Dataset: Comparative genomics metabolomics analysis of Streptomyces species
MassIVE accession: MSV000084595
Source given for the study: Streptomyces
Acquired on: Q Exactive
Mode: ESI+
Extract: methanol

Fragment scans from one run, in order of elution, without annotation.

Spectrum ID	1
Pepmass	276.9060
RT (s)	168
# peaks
120.879 | 105
127.073 | 216
138.055 | 37
139.073 | 999
151.073 | 107
216.903 | 61
216.937 | 51
234.913 | 108

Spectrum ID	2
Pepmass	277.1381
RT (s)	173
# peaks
120.879 | 82
127.073 | 298
139.073 | 999
151.073 | 156
216.903 | 53
216.937 | 37
234.913 | 79
277.138 | 258

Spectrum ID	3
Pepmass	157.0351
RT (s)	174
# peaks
70.066 | 285
79.022 | 899
115.087 | 999
139.087 | 36

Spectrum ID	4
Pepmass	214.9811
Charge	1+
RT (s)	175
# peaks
72.082 | 63
116.071 | 105
130.050 | 44
139.954 | 82
154.978 | 671
157.965 | 117
172.988 | 999
173.092 | 37
196.005 | 30
214.981 | 92

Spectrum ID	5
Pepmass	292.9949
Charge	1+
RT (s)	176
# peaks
118.881 | 120
154.978 | 712
157.965 | 57
172.989 | 999
214.905 | 83
214.981 | 613
232.916 | 189
232.992 | 608
256.007 | 37

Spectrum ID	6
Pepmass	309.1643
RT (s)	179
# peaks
74.932 | 139
127.073 | 363
139.073 | 999
151.073 | 763
152.945 | 44
170.955 | 359
171.099 | 171
177.066 | 170
183.099 | 238
188.966 | 323
230.958 | 209
248.969 | 49
309.162 | 31

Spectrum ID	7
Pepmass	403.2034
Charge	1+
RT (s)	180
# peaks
127.073 | 528
139.073 | 999
151.073 | 112
277.138 | 75

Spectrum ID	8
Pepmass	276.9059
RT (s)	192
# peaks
127.073 | 464
139.073 | 999
151.073 | 270

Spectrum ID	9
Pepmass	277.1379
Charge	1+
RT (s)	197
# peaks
127.073 | 460
139.073 | 999
151.073 | 269
277.138 | 596

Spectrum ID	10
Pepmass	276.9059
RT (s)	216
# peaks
127.073 | 461
139.073 | 999
151.073 | 266

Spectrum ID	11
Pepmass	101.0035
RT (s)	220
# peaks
73.011 | 43
73.029 | 78
73.066 | 36
82.012 | 36
83.050 | 999
101.004 | 109

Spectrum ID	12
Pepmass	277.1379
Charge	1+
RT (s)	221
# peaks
127.073 | 464
139.073 | 999
151.073 | 263
277.138 | 600

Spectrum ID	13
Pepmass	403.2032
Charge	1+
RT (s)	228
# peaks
127.073 | 589
139.073 | 999
151.073 | 114
277.138 | 73

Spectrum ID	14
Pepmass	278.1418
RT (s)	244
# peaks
120.879 | 66
127.073 | 535
128.070 | 87
128.078 | 177
139.073 | 999
140.068 | 125
140.078 | 511
151.073 | 167
152.078 | 200
215.887 | 55
217.939 | 44
234.913 | 33
235.917 | 32
278.140 | 878

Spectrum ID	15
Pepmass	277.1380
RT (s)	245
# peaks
120.879 | 75
127.073 | 434
139.073 | 999
151.073 | 250
216.903 | 43
234.913 | 66
277.138 | 484

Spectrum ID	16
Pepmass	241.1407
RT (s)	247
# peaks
84.960 | 796
85.052 | 65
99.056 | 49
102.971 | 217
120.981 | 207
123.067 | 44
127.073 | 296
138.992 | 47
162.973 | 153
165.089 | 125
180.984 | 878
183.099 | 999
198.994 | 128
204.000 | 41
241.140 | 356

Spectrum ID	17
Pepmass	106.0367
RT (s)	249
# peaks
73.007 | 30
73.011 | 56
74.011 | 42
74.015 | 171
89.038 | 999
90.014 | 157
91.013 | 56
91.018 | 419

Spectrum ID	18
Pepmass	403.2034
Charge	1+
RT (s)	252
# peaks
127.073 | 549
139.073 | 999
151.073 | 115
277.138 | 75

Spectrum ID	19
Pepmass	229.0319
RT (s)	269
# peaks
70.066 | 999
229.032 | 187

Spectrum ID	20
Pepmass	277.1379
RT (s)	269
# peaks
120.879 | 191
127.073 | 390
139.073 | 999
151.073 | 210
216.903 | 113
234.913 | 185
277.138 | 295

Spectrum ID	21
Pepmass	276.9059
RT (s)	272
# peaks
120.879 | 237
127.073 | 388
139.073 | 999
151.073 | 207
216.903 | 128
216.936 | 36
234.913 | 249

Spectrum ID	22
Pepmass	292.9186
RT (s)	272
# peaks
97.052 | 32
118.881 | 556
127.073 | 570
139.073 | 999
154.978 | 195
155.068 | 179
172.989 | 339
196.895 | 33
214.905 | 536
214.981 | 181
232.878 | 53
232.915 | 824
232.992 | 176
250.926 | 41
274.908 | 114
292.920 | 62

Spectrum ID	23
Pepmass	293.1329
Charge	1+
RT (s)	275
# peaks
97.052 | 31
118.881 | 274
127.073 | 569
139.073 | 999
154.978 | 114
155.068 | 148
167.068 | 41
172.988 | 123
214.905 | 252
214.982 | 85
232.915 | 381
232.992 | 97
274.908 | 56

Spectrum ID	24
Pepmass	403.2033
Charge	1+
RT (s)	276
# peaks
127.073 | 575
139.073 | 999
151.073 | 129
277.138 | 66

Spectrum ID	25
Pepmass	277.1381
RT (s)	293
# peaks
118.881 | 31
120.879 | 281
127.073 | 390
139.073 | 999
151.073 | 176
216.903 | 147
234.913 | 284
277.138 | 213

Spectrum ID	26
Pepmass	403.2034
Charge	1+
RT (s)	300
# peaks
127.073 | 586
139.073 | 999
151.073 | 117
277.138 | 77

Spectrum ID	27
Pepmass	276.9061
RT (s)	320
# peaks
118.881 | 35
120.879 | 351
126.055 | 39
127.059 | 50
127.073 | 355
138.055 | 145
139.059 | 240
139.073 | 999
144.066 | 30
145.069 | 49
151.073 | 182
169.069 | 47
187.080 | 40
216.903 | 197
234.913 | 359

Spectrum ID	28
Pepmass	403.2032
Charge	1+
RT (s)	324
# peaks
127.073 | 602
139.073 | 999
151.073 | 115
277.138 | 78

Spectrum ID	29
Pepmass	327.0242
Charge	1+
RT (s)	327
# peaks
134.979 | 31
146.996 | 56
152.989 | 85
170.996 | 83
174.992 | 104
189.007 | 919
193.002 | 144
207.018 | 999
225.028 | 42
249.010 | 822
267.021 | 284

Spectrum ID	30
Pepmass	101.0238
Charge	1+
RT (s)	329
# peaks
73.029 | 999
83.050 | 37
91.040 | 67
101.024 | 197

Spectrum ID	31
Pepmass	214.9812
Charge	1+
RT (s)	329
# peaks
70.066 | 55
86.097 | 106
115.040 | 30
118.881 | 223
139.955 | 99
154.978 | 670
156.065 | 31
157.965 | 69
172.989 | 999
177.994 | 43
198.113 | 65
214.982 | 99

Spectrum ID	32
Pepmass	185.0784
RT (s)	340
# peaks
70.066 | 116
82.066 | 56
86.097 | 117
88.954 | 40
93.070 | 44
97.029 | 114
97.065 | 63
111.009 | 49
115.054 | 37
137.897 | 38
139.003 | 82
139.075 | 43
140.071 | 42
141.018 | 54
149.941 | 49
168.126 | 37
185.079 | 999

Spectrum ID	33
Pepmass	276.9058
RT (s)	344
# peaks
96.045 | 36
118.880 | 35
120.879 | 327
126.055 | 41
127.059 | 50
127.073 | 342
138.055 | 195
139.059 | 278
139.073 | 999
144.065 | 39
145.069 | 38
151.073 | 178
169.069 | 58
187.079 | 32
216.903 | 205
216.938 | 31
234.913 | 321

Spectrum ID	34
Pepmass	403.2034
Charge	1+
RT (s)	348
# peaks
127.073 | 557
139.073 | 999
151.073 | 111
277.138 | 59

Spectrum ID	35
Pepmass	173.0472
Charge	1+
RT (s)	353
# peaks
70.066 | 90
74.931 | 40
76.929 | 91
90.904 | 577
90.948 | 34
108.914 | 96
114.092 | 166
117.070 | 49
126.925 | 54
131.930 | 151
145.101 | 40
148.977 | 42
149.940 | 999
149.979 | 46
154.978 | 52
167.951 | 202
167.971 | 36

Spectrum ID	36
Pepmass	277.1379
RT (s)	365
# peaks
120.879 | 123
127.073 | 330
139.073 | 999
151.073 | 187
216.903 | 80
234.913 | 146
277.139 | 119

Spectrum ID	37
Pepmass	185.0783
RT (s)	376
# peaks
70.066 | 113
82.066 | 66
85.029 | 80
86.097 | 156
88.953 | 161
97.029 | 209
114.056 | 60
114.091 | 71
116.972 | 138
117.980 | 121
125.060 | 67
125.872 | 82
132.967 | 80
139.003 | 227
139.087 | 78
141.018 | 145
149.941 | 193
157.012 | 117
179.952 | 68
185.079 | 999

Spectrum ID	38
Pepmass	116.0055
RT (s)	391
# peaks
70.066 | 346
74.932 | 250
74.938 | 147
75.027 | 174
76.999 | 68
86.004 | 311
88.076 | 32
92.949 | 177
93.037 | 999
95.009 | 145
110.959 | 83
116.005 | 67

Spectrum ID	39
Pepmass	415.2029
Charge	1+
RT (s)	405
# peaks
127.073 | 307
139.073 | 999
151.073 | 362
277.138 | 316
289.138 | 196
415.205 | 101

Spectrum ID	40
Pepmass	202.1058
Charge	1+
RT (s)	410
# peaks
85.052 | 150
96.045 | 36
102.092 | 36
127.073 | 999
139.073 | 699
142.050 | 37
142.087 | 30
151.073 | 93
202.107 | 46

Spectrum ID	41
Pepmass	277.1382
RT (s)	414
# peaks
120.879 | 178
127.073 | 329
139.073 | 999
151.073 | 189
216.903 | 98
234.913 | 198
277.139 | 136

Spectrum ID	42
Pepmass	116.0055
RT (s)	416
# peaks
70.066 | 397
74.932 | 160
74.938 | 232
75.027 | 181
76.999 | 67
79.022 | 34
86.004 | 431
92.949 | 250
93.037 | 999
95.009 | 213
110.959 | 114
116.006 | 136

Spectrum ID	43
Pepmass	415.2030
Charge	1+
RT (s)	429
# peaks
127.073 | 303
128.070 | 37
128.078 | 47
139.073 | 999
140.068 | 55
140.078 | 234
151.073 | 244
152.078 | 67
277.138 | 137
278.142 | 253
289.138 | 38
290.140 | 116

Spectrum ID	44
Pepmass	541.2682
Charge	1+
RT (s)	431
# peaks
127.073 | 300
139.073 | 999
151.073 | 138
265.138 | 32
277.138 | 230
289.138 | 71

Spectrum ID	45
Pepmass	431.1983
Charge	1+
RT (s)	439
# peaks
70.066 | 63
86.097 | 38
127.073 | 514
139.073 | 999
151.073 | 165
155.068 | 143
167.067 | 61
293.132 | 42
305.133 | 54
431.199 | 63

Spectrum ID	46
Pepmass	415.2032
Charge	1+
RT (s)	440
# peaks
70.066 | 39
72.082 | 58
86.097 | 63
127.073 | 252
128.077 | 43
139.073 | 999
140.068 | 65
140.076 | 192
151.073 | 245
152.078 | 71
277.138 | 98
278.142 | 159
289.138 | 51
290.142 | 108

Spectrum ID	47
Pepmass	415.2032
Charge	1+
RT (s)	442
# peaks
70.066 | 34
86.097 | 44
127.073 | 203
139.073 | 999
140.068 | 66
140.076 | 231
151.073 | 262
152.078 | 80
277.138 | 66
278.141 | 115
289.138 | 62
290.140 | 138

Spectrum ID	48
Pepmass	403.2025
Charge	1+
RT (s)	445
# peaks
86.097 | 33
127.073 | 574
139.073 | 999
151.073 | 117
277.138 | 80

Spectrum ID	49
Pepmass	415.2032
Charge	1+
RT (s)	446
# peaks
70.066 | 46
72.082 | 48
86.097 | 74
127.073 | 183
128.078 | 31
139.073 | 999
140.068 | 63
140.076 | 200
151.073 | 240
152.078 | 76
248.089 | 39
277.138 | 68
278.142 | 97
289.138 | 47
290.139 | 116

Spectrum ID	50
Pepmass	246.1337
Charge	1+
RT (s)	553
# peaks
84.045 | 282
86.097 | 425
87.045 | 225
98.061 | 187
100.040 | 227
115.039 | 999
116.071 | 463
121.065 | 175
130.050 | 386
132.102 | 53
144.066 | 180
145.049 | 48
162.076 | 621
168.102 | 185
186.091 | 66
187.034 | 54
200.108 | 60
200.129 | 216
214.107 | 170
228.103 | 130
228.123 | 49
228.232 | 64

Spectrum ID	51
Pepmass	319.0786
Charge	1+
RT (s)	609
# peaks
71.086 | 82
79.055 | 107
81.071 | 166
86.097 | 81
91.055 | 147
93.070 | 129
95.086 | 127
100.022 | 103
105.070 | 183
107.086 | 100
117.070 | 96
119.086 | 125
121.101 | 98
129.070 | 92
131.086 | 141
133.101 | 84
143.086 | 101
145.101 | 122
188.071 | 93
261.109 | 82
301.215 | 209
319.079 | 999

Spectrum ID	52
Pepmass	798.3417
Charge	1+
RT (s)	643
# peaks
409.162 | 584
410.166 | 999
411.168 | 944
412.171 | 521

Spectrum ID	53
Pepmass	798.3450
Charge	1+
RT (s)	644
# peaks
105.070 | 35
409.162 | 515
410.166 | 999
411.168 | 835
412.171 | 431

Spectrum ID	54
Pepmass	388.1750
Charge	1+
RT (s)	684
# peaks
79.055 | 38
105.070 | 999
106.074 | 529
248.089 | 116
310.090 | 165
326.173 | 125
370.162 | 37
388.172 | 191

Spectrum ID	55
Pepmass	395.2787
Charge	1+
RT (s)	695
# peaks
81.070 | 294
83.086 | 146
93.070 | 203
95.086 | 309
105.070 | 270
107.086 | 221
109.102 | 229
119.086 | 175
121.101 | 169
123.042 | 197
123.081 | 150
133.101 | 131
135.117 | 137
145.101 | 133
151.112 | 325
159.117 | 158
279.157 | 170
303.232 | 152
337.106 | 154
359.258 | 186
377.270 | 250
395.276 | 999

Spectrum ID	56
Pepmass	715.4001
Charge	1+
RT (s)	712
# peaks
81.071 | 14
93.071 | 11
95.086 | 15
107.086 | 13
109.101 | 13
177.089 | 13
179.106 | 22
191.105 | 11
195.100 | 16
273.143 | 11
361.198 | 270
377.193 | 187
386.201 | 10
487.267 | 21
488.268 | 61
519.294 | 30
531.292 | 14
533.274 | 12
548.515 | 14
654.405 | 45
671.429 | 34
715.405 | 999

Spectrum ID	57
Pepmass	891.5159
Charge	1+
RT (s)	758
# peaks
151.073 | 61
152.077 | 25
196.058 | 72
197.063 | 34
198.062 | 15
205.122 | 23
223.131 | 45
224.134 | 34
225.136 | 16
378.189 | 77
379.191 | 85
380.194 | 75
381.198 | 19
396.199 | 83
397.202 | 104
398.205 | 98
399.208 | 35
515.300 | 84
516.302 | 191
517.305 | 249
518.308 | 150
891.517 | 999

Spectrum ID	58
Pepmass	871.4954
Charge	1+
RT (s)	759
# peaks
93.071 | 31
105.070 | 34
196.059 | 43
214.069 | 68
378.189 | 167
379.192 | 97
515.299 | 633
516.302 | 999
680.424 | 135
871.493 | 142

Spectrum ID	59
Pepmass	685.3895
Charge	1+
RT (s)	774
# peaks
181.026 | 30
235.131 | 32
399.251 | 104
453.222 | 30
457.293 | 36
485.297 | 54
501.282 | 999
503.261 | 517
511.339 | 33
581.383 | 31
640.324 | 95

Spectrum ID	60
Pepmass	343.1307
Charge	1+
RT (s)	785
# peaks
88.022 | 181
116.053 | 976
172.116 | 999
